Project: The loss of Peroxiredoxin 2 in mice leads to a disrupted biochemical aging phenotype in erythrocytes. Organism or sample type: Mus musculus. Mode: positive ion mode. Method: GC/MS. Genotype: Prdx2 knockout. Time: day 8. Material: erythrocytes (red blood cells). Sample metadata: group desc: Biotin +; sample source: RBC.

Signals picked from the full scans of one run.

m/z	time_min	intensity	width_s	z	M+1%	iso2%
73.7	8.30	9.4e4	2	-	-	-
133.1	8.32	6.4e4	2	-	-	-
149.1	8.33	8.6e4	4	-	-	-
96.3	8.35	8.3e4	3	-	-	-
206.1	8.35	5.7e4	1	-	-	-
146.7	8.35	1.3e5	2	-	-	-
65.7	8.35	5.9e4	2	-	-	-
69.1	8.36	1.0e5	5	-	-	-
191.0	8.37	6.5e4	2	-	-	-
281.2	8.38	1.2e5	1	1	26	24
100.2	8.38	7.5e4	1	-	-	-
115.1	8.38	2.4e5	1	1	16	27
74.1	8.38	1.0e5	3	-	-	-
143.2	8.38	9.1e4	1	-	-	-
329.2	8.38	8.7e4	1	-	-	-
147.9	8.38	7.0e4	4	-	-	-
314.1	8.38	7.0e4	1	1	20	-
131.1	8.38	6.6e4	2	-	-	-
206.4	8.39	1.0e5	3	-	-	-
114.5	8.39	8.1e4	2	-	-	-
146.5	8.39	7.6e4	2	-	-	-
132.5	8.39	6.6e4	2	-	-	-
280.9	8.39	9.5e4	1	-	-	-
209.1	8.39	7.1e4	1	-	-	-
72.1	8.40	1.1e5	3	-	-	-
192.2	8.40	6.1e4	2	-	-	-
193.0	8.41	5.7e4	4	-	-	-
133.1	8.43	8.8e4	1	-	-	-
209.1	8.43	5.8e4	2	-	-	-
208.1	8.45	1.4e5	9	-	-	-
72.3	8.45	9.6e4	3	-	-	-
217.1	8.45	8.7e4	1	-	-	-
146.2	8.45	1.0e5	2	-	-	-
191.1	8.45	8.2e4	2	-	-	-
76.4	8.46	7.5e4	4	-	-	-
260.2	8.47	1.5e5	2	-	-	-
261.2	8.47	7.9e4	1	-	-	-
170.1	8.48	6.1e4	2	-	-	-
145.6	8.49	5.9e4	1	-	-	-
131.1	8.50	5.7e4	3	-	-	-
206.6	8.51	1.8e5	2	-	-	-
146.2	8.51	7.1e4	2	-	-	-
148.2	8.51	7.4e4	1	-	-	-
214.3	8.51	5.7e4	2	-	-	-
69.1	8.52	8.8e4	3	-	-	-
221.1	8.52	6.3e4	1	-	-	-
300.3	8.52	6.2e4	1	-	-	-
299.2	8.52	9.1e4	2	-	-	-
209.2	8.52	1.1e5	1	-	-	-
148.0	8.53	7.8e4	1	-	-	-
280.8	8.53	6.8e4	1	-	-	-
67.1	8.53	5.7e4	1	-	-	-
149.1	8.55	9.1e4	1	-	-	-
205.8	8.55	7.0e4	1	-	-	-
58.2	8.57	6.6e4	1	-	-	-
191.0	8.57	6.5e4	2	-	-	-
69.0	8.58	9.4e4	2	-	-	-
299.3	8.58	5.8e4	1	1	19	-
96.1	8.60	9.4e4	1	-	-	-
149.1	8.63	5.7e4	2	-	-	-
206.7	8.64	1.7e5	2	-	-	-
146.7	8.67	2.7e5	1	-	-	-
369.1	8.67	1.7e5	1	1	33	-
211.2	8.67	1.6e5	2	-	-	-
217.2	8.67	1.1e5	1	-	-	-
133.1	8.67	1.1e5	4	-	-	-
210.3	8.67	7.7e4	2	-	-	-
225.2	8.67	7.3e4	1	-	-	-
299.1	8.67	1.8e5	1	-	-	-
132.6	8.67	1.1e5	2	-	-	-
211.1	8.69	1.8e5	3	-	-	-
74.7	8.69	1.4e5	2	-	-	-
283.2	8.69	7.2e4	2	1	21	-
225.1	8.69	6.1e4	1	-	-	-
191.0	8.69	1.1e5	1	-	-	-
210.1	8.69	7.4e4	2	-	-	-
227.2	8.70	5.9e4	2	-	-	-
209.1	8.71	8.4e4	3	-	-	-
206.2	8.71	6.7e4	5	-	-	-
146.3	8.72	8.7e4	1	-	-	-
206.6	8.72	1.6e5	2	-	-	-
96.1	8.73	6.1e4	2	-	-	-
191.0	8.77	9.2e4	3	-	-	-
205.8	8.77	7.3e4	1	-	-	-
193.1	8.77	6.1e4	3	-	-	-
141.5	8.79	1.8e5	1	-	-	-
59.1	8.79	1.2e5	1	-	-	-
100.1	8.79	9.4e4	1	-	-	-
146.5	8.79	8.1e4	3	-	-	-
115.0	8.79	8.1e4	1	-	-	-
76.0	8.79	7.8e4	2	-	-	-
348.3	8.79	6.7e4	1	-	-	-
216.3	8.79	6.2e4	1	-	-	-
243.2	8.79	5.8e4	1	-	-	-
74.1	8.79	2.5e5	1	-	-	-
69.2	8.79	1.3e5	1	-	-	-
162.0	8.79	8.1e4	1	-	-	-
191.1	8.79	7.0e4	3	-	-	-
244.2	8.79	6.2e4	1	-	-	-
102.2	8.80	9.8e4	1	-	-	-
